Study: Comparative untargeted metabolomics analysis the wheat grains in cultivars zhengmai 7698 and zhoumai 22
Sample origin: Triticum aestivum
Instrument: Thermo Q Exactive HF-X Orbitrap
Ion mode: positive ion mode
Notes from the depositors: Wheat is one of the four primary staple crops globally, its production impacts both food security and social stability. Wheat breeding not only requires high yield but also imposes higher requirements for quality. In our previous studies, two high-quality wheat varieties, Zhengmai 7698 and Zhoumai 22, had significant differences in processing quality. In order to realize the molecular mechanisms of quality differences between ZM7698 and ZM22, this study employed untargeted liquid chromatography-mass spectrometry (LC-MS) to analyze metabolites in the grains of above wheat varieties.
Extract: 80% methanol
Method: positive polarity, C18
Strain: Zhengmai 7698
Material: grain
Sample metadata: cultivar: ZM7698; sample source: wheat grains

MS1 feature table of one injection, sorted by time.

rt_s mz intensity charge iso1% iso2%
241 135.9454 4.2e6 - - -
244 284.0991 5.6e6 1 12 -
244 139.0390 4.2e6 - - -
244 123.0442 1.2e7 - - -
245 152.0568 1.4e7 1 6 -
247 136.9533 1.2e7 - - -
250 152.9693 5.6e6 - - -
250 227.9385 5.0e6 - - -
250 149.9611 2.5e7 - - -
250 132.9583 2.5e7 - - -
250 175.9769 5.6e6 - - -
255 132.9583 2.4e7 - - -
255 149.9611 2.4e7 1 3 -
255 118.9429 1.2e7 1 3 -
259 118.0865 1.6e7 - - -
261 132.9584 2.4e7 - - -
262 143.0340 4.1e6 - - -
265 149.9611 2.2e7 - - -
266 116.9862 6.7e6 - - -
266 144.9976 4.9e6 - - -
270 116.9861 8.3e6 - - -
272 150.9689 2.4e7 1 2 -
272 159.0133 7.3e6 - - -
272 191.0003 5.3e6 - - -
272 102.9707 4.1e6 - - -
273 181.9874 1.3e7 - - -
274 152.0567 1.9e7 - - -
275 161.9814 3.8e6 - - -
276 241.9542 3.6e6 - - -
277 290.0859 1.2e7 1 9 -
277 134.9965 9.1e6 - - -
277 268.1041 5.8e6 1 10 -
278 173.0289 8.5e6 - - -
278 104.9637 6.2e6 - - -
279 203.1505 1.7e7 1 8 -
280 166.9850 8.2e6 - - -
280 243.0501 4.8e6 1 10 -
280 144.0656 3.8e6 - - -
280 168.0080 3.3e6 - - -
281 619.1845 2.2e7 1 29 6
281 168.0631 1.2e7 1 7 -
281 614.2291 5.3e6 1 27 -
281 318.0785 4.7e6 2 23 -
281 128.0707 4.3e6 - - -
281 168.9804 3.3e6 - - -
283 191.1181 8.7e6 1 14 -
283 196.1309 6.1e6 1 10 -
283 123.0806 6.1e6 - - -
283 194.1177 1.7e7 1 11 -
283 190.0500 1.2e7 1 11 -
283 162.0550 3.4e6 - - -
284 325.0887 3.6e6 1 22 -
284 811.2471 5.5e6 1 37 -
285 153.0406 1.2e7 - - -
285 141.0545 8.8e6 - - -
285 356.0186 7.3e6 - - -
285 653.6695 4.9e6 - - -
285 438.1662 4.5e6 - - -
285 679.1365 3.5e6 - - -
285 717.1084 3.3e6 1 36 44
285 727.1376 3.3e6 1 24 52
286 646.1862 2.6e7 2 62 -
286 140.0467 1.6e7 1 8 -
286 177.0547 1.5e7 1 12 -
286 654.1719 1.4e7 2 58 -
286 231.0652 1.3e7 1 16 -
286 249.0757 1.3e7 1 14 -
286 189.0547 1.1e7 1 10 -
286 289.0893 9.6e6 1 9 -
286 165.0547 9.3e6 1 11 -
286 711.1662 8.2e6 1 27 -
286 147.0440 7.1e6 - - -
286 179.0703 6.6e6 - - -
286 192.0417 6.6e6 - - -
286 109.0287 6.5e6 - - -
286 275.1100 6.5e6 - - -
286 959.2888 6.2e6 2 88 -
286 325.1126 5.3e6 - - -
286 967.2739 4.7e6 2 85 -
286 303.1072 4.6e6 - - -
286 161.0598 4.2e6 - - -
286 638.1976 4.2e6 2 68 -
286 137.0597 3.6e6 - - -
286 273.0945 3.6e6 - - -
286 541.0846 3.5e6 1 24 -
287 429.1367 5.2e6 1 21 -
287 421.2807 3.4e6 - - -
287 482.1866 6.9e6 1 23 -
287 661.1914 5.0e6 2 54 -
287 108.0811 4.2e6 - - -
288 437.1627 2.5e7 - - -
288 348.0887 1.3e7 2 29 -
288 139.0389 1.1e7 1 6 -
288 297.0968 6.5e6 1 14 -
288 695.1817 5.5e6 1 34 -
288 237.0758 3.8e6 - - -
288 170.0573 3.3e6 - - -
289 342.1910 1.3e7 1 21 -
289 287.1100 5.8e6 1 13 -
289 293.1858 5.6e6 1 21 -
289 711.1390 4.5e6 1 23 -
289 178.1227 7.4e6 1 14 -
289 449.1628 4.4e6 - - -
290 517.1530 8.0e6 1 23 -
290 282.1197 5.8e6 - - -
291 219.1276 1.7e7 1 8 4
291 125.0390 4.5e6 - - -
291 592.2349 4.2e6 1 24 -
291 599.2811 3.2e6 - - -
292 118.0865 2.2e7 - - -
292 463.1786 1.4e7 1 20 -
292 136.9896 1.2e7 - - -
292 134.9965 1.1e7 - - -
292 198.0764 4.0e6 - - -
292 340.1003 3.2e6 - - -
292 196.0030 2.0e7 1 4 -
292 215.1392 5.0e6 1 12 -
292 396.0901 3.4e6 - - -
292 163.9874 3.2e6 - - -
293 301.1259 2.3e7 1 13 -
294 319.1000 1.9e7 1 9 -
294 327.0501 5.1e6 - - -
294 347.0950 3.6e6 - - -
295 118.9792 2.3e7 - - -
295 140.0681 1.9e7 - - -
295 435.2967 1.8e7 1 26 -
295 284.0854 5.8e6 - - -
295 177.1024 4.2e6 - - -
295 448.1450 3.8e6 1 16 -
295 122.0966 1.3e7 1 10 -
295 160.0758 4.0e6 - - -
296 120.9793 4.0e6 - - -
296 205.9879 3.4e6 - - -
297 245.0997 8.4e6 - - -
297 271.1153 4.7e6 - - -
298 513.1615 8.8e6 1 19 -
298 511.1458 4.5e6 1 20 -
298 355.0999 1.8e7 1 16 -
298 351.1083 9.4e6 1 13 -
298 322.2125 8.6e6 1 20 -
298 213.1098 5.3e6 - - -
298 120.0756 5.0e6 - - -
298 333.1159 4.2e6 - - -
298 391.1211 4.2e6 - - -
299 315.1050 1.3e7 1 15 -
299 199.1555 2.2e7 1 9 -
299 180.0631 9.6e6 - - -
299 149.0598 9.6e6 1 12 -
299 134.9965 9.5e6 - - -
299 515.1375 8.5e6 1 21 -
299 793.2346 6.8e6 - - -
299 192.0631 4.9e6 - - -
299 413.1417 4.8e6 - - -
300 188.0683 1.8e7 1 10 -
300 103.0546 1.4e7 1 15 -
300 131.0492 1.1e7 1 10 -
300 135.0805 9.5e6 1 10 -
300 109.0651 6.4e6 - - -
300 118.0654 4.7e6 - - -
300 210.0503 4.1e6 - - -
300 353.0843 3.9e6 - - -
300 119.0732 3.8e6 - - -
300 359.1460 1.2e7 1 16 -
300 107.0495 5.3e6 - - -
300 545.1478 4.3e6 1 28 -
300 266.0111 4.1e6 - - -
301 328.2231 8.9e6 1 16 -
301 284.1493 8.3e6 1 14 -
301 367.1124 4.7e6 - - -
301 150.1278 4.6e6 - - -
301 225.0760 3.5e6 - - -
302 217.1048 1.2e7 1 9 -
302 221.0922 4.8e6 - - -
302 155.0704 3.5e6 - - -
302 384.1149 7.6e6 - - -
302 287.1101 4.1e6 - - -
302 382.1709 3.9e6 - - -
303 330.1159 1.6e7 1 15 -
303 496.1416 1.2e7 1 23 -
303 308.1340 1.1e7 1 10 -
303 626.2292 5.7e6 1 29 -
303 324.0784 4.5e6 2 33 -
303 451.1788 4.4e6 1 20 -
303 128.0707 4.1e6 - - -
303 202.1075 9.2e6 - - -
303 290.0911 8.4e6 1 13 -
303 162.0551 4.2e6 - - -
303 132.0445 3.2e6 - - -
304 273.1210 1.6e7 1 14 -
304 251.1391 1.2e7 1 14 -
304 184.0970 5.5e6 - - -
304 264.0820 4.9e6 - - -
304 547.2893 4.0e6 1 33 -
304 427.1210 3.7e6 - - -
305 252.0728 1.3e7 1 10 -
305 368.1201 9.7e6 - - -
305 185.0420 6.9e6 - - -
305 555.3174 6.5e6 1 31 -
305 693.2214 5.4e6 1 29 -
305 151.0053 1.3e7 - - -
306 405.1368 2.1e7 1 16 -
306 303.1051 1.6e7 1 12 -
306 675.2110 5.4e6 1 30 -
306 355.1136 4.7e6 - - -
306 377.0956 4.1e6 - - -
306 383.0949 1.7e7 1 14 -
306 130.0976 1.2e7 - - -
306 391.1043 1.1e7 2 36 -
306 235.1442 1.0e7 1 13 -
306 235.0578 7.2e6 - - -
306 213.0761 4.2e6 - - -
306 230.0426 4.1e6 - - -
307 383.2288 1.2e7 1 19 -
307 147.0440 1.0e7 1 11 -
307 136.1121 5.3e6 - - -
307 154.0499 5.2e6 - - -
307 375.2390 3.7e6 - - -
307 349.2598 3.7e6 - - -
308 365.0877 8.6e6 1 11 -
308 645.2001 7.4e6 1 27 -
308 270.1650 6.7e6 2 32 -
308 393.2859 6.1e6 1 22 -
308 153.0548 4.2e6 - - -
308 273.1346 4.1e6 - - -
308 191.0704 4.1e6 - - -
308 569.3335 1.2e7 1 33 -
308 561.3048 1.1e7 1 34 -
308 403.1214 4.8e6 - - -
309 261.1310 1.8e7 1 11 -
309 512.1375 9.8e6 1 19 -
309 667.2853 7.8e6 2 60 -
309 526.2131 6.9e6 1 23 -
309 667.0343 6.2e6 2 115 -
309 335.1237 5.4e6 1 18 -
309 243.0862 4.3e6 - - -
309 547.1426 4.0e6 - - -
309 889.0437 3.3e6 3 180 -
309 335.0771 3.3e6 - - -
309 323.1714 2.5e7 1 18 -
309 164.0342 2.2e7 1 8 -
309 387.1913 1.8e7 1 23 -
309 231.1276 1.2e7 1 10 -
309 265.0684 1.1e7 1 10 -
309 265.1548 8.3e6 1 16 -
309 339.1072 6.8e6 1 19 -
310 229.1548 2.1e7 1 13 -
310 476.1336 8.7e6 1 23 -
310 499.1422 4.5e6 - - -
310 825.2425 4.4e6 1 42 -
310 413.1418 3.4e6 - - -
311 298.0970 1.7e7 1 12 -
311 541.1528 1.0e7 - - -
311 136.0618 7.5e6 - - -
311 528.1670 6.6e6 - - -
311 227.0527 5.5e6 - - -
311 324.1055 5.0e6 - - -
311 638.7745 4.4e6 2 74 -
311 638.5234 3.4e6 2 116 -
311 121.0286 5.1e6 - - -
311 425.1053 4.8e6 - - -
311 189.1234 3.3e6 - - -
312 158.0965 2.0e7 - - -
312 157.0835 8.0e6 - - -
312 375.1159 7.3e6 - - -
312 411.0898 7.1e6 - - -
312 474.1177 1.2e7 1 47 -
312 353.1341 4.3e6 - - -
312 872.8935 4.3e6 2 84 -
312 491.1367 4.0e6 - - -
312 137.0597 4.0e6 - - -
312 245.1431 3.8e6 - - -
312 698.5168 3.7e6 - - -
312 698.7161 3.4e6 - - -
313 257.0897 6.9e6 - - -
313 710.2405 6.4e6 1 35 -
313 713.2762 6.2e6 1 31 -
313 336.1076 5.9e6 - - -
313 433.1320 5.3e6 - - -
313 394.1642 4.1e6 - - -
313 327.0713 3.7e6 - - -
313 213.1709 1.2e7 - - -
313 241.1048 1.1e7 - - -
313 249.0611 8.4e6 - - -
313 1162.5346 8.4e6 1 42 -
313 411.1261 8.3e6 - - -
313 628.1867 7.9e6 1 28 -
313 289.0494 5.8e6 - - -
313 467.1887 5.3e6 - - -
313 194.0784 3.7e6 - - -
313 116.0497 3.7e6 - - -
313 141.0573 3.4e6 - - -
313 503.0706 3.4e6 - - -
313 419.1181 3.4e6 - - -
313 1395.6414 3.2e6 - - -
314 174.0915 2.2e7 1 14 -
314 623.2081 2.2e7 1 32 -
314 409.1864 2.1e7 1 27 -
314 189.0684 1.6e7 - - -
314 206.0946 1.3e7 - - -
314 117.0701 1.1e7 - - -
314 1163.1997 7.0e6 - - -
314 235.1080 5.9e6 - - -
314 1395.2409 5.5e6 - - -
314 305.0217 5.4e6 - - -
314 381.1156 5.1e6 - - -
314 221.0925 4.6e6 - - -
314 218.0811 4.5e6 - - -
314 527.1378 4.0e6 - - -
314 447.1333 3.7e6 - - -
314 558.1428 3.7e6 - - -
314 946.0798 3.7e6 - - -
314 653.2188 3.7e6 - - -
315 581.1499 7.2e6 1 32 -
315 1395.4402 5.4e6 - - -
315 1394.8400 5.2e6 - - -
315 509.1843 5.1e6 - - -
315 471.1108 5.0e6 - - -
315 157.0762 4.6e6 - - -
315 221.5170 4.5e6 - - -
315 551.2235 4.0e6 - - -
315 203.0817 3.8e6 - - -
315 256.1908 3.4e6 - - -
315 221.1286 1.8e7 - - -
315 425.1781 1.1e7 1 26 -
315 697.2809 1.1e7 1 43 -
315 1162.3675 6.0e6 3 126 -
315 529.2399 5.5e6 - - -
315 321.1922 5.0e6 - - -
315 1162.2003 4.6e6 2 163 -
315 337.1417 4.3e6 - - -
315 327.1416 3.3e6 - - -
316 369.1157 2.6e7 1 17 -
316 185.0811 2.4e7 - - -
316 419.1523 1.6e7 1 19 -
316 475.2527 1.0e7 1 28 -
316 802.3278 9.9e6 1 42 -
316 226.0687 8.5e6 - - -
316 481.1316 6.6e6 - - -
316 1173.7061 4.6e6 - - -
316 453.2708 4.5e6 - - -
316 543.1688 4.3e6 - - -
316 583.1627 4.3e6 - - -
316 560.2691 3.3e6 - - -
316 454.2336 8.9e6 1 31 -
316 1162.8680 7.0e6 - - -
316 579.1680 5.6e6 1 29 -
316 361.1105 5.3e6 - - -
316 473.1419 4.9e6 - - -
316 695.5563 4.8e6 2 66 -
316 158.0816 4.7e6 - - -
316 695.3045 4.5e6 2 88 -
316 1395.0395 4.4e6 - - -
316 1394.6393 3.5e6 - - -
317 371.1965 2.4e7 1 23 -
317 342.2387 1.1e7 1 21 -
317 513.1581 9.4e6 1 27 -
317 168.1244 5.1e6 - - -
317 427.1944 4.9e6 - - -
317 555.2045 4.1e6 - - -
317 439.1577 3.9e6 - - -
317 484.2439 3.7e6 - - -
318 349.1834 9.9e6 1 17 -
318 331.1000 8.8e6 - - -
318 295.1151 7.1e6 - - -
318 549.1578 3.9e6 - - -
318 153.0520 3.5e6 - - -
318 169.0501 8.2e6 - - -
318 343.1726 4.1e6 - - -
318 402.1396 4.0e6 - - -
318 483.1479 3.8e6 - - -
318 246.0739 3.4e6 - - -
318 313.1622 3.3e6 - - -
318 516.1981 3.3e6 - - -
319 206.0426 6.8e6 - - -
319 194.0816 4.8e6 - - -
319 323.1103 4.4e6 - - -
319 425.1055 3.9e6 - - -
319 547.1448 1.8e7 1 26 -
320 479.1737 1.5e7 1 22 -
320 293.0997 8.8e6 - - -
320 595.1659 8.4e6 1 33 -
320 277.1183 3.3e6 - - -
320 553.1897 3.3e6 - - -
321 116.9862 2.4e7 - - -
321 225.1099 9.0e6 - - -
321 393.2097 8.1e6 - - -
321 223.0942 6.3e6 - - -
321 617.1478 4.8e6 1 31 -
321 771.2132 1.8e7 1 41 11
321 406.1111 1.3e7 1 19 -
321 793.1952 1.2e7 1 35 -
321 222.0764 5.3e6 - - -
321 376.2232 3.3e6 - - -
322 219.0630 2.1e7 1 10 -
322 249.0736 1.9e7 1 12 -
322 324.1055 1.3e7 - - -
322 197.0813 1.2e7 1 12 -
322 227.0917 9.4e6 - - -
322 468.2496 7.3e6 1 29 -
322 261.1446 6.4e6 - - -
